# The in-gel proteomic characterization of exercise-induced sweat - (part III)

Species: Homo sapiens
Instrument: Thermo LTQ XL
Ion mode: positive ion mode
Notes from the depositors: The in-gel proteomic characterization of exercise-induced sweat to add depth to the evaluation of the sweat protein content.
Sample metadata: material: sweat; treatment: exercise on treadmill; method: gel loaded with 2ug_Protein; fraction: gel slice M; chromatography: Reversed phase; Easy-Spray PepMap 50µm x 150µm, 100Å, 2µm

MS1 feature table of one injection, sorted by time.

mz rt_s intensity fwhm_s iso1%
1003.825 2324 8.6e4 33 150
767.416 2324 7.3e4 25 102
1133.530 2324 6.9e4 25 155
1134.281 2324 6.3e4 33 -
834.196 2333 4.1e5 25 68
834.446 2333 4.0e5 25 -
833.945 2333 2.2e5 25 73
1011.550 2333 7.0e4 25 -
758.663 2333 7.0e4 41 -
758.914 2333 6.4e4 41 -
1010.880 2333 5.8e4 25 -
1183.117 2341 1.2e5 24 -
1040.050 2341 6.1e4 49 103
693.702 2341 4.8e4 24 -
831.940 2357 4.5e5 24 63
831.689 2357 2.7e5 24 146
823.146 2357 6.0e4 41 -
827.686 2357 5.9e4 24 67
827.934 2357 4.9e4 24 -
835.444 2365 3.7e5 41 78
835.193 2365 2.5e5 33 143
1115.182 2365 9.7e4 41 42
1137.535 2365 9.6e4 25 -
1115.517 2365 8.4e4 41 19
1137.285 2365 7.0e4 66 -
1009.042 2365 5.8e4 25 -
1115.852 2365 5.2e4 41 -
831.188 2365 5.0e4 25 -
801.406 2381 1.6e5 23 34
908.487 2396 5.8e6 29 58
378.201 2396 3.2e5 29 -
1051.504 2396 1.1e5 21 -
1008.832 2396 9.4e4 29 20
679.509 2396 9.2e4 21 -
910.493 2396 8.9e4 46 -
1009.165 2396 7.0e4 29 -
832.437 2435 1.3e5 40 8
832.187 2435 1.2e5 48 55
835.940 2443 1.9e5 32 -
835.691 2443 1.8e5 40 -
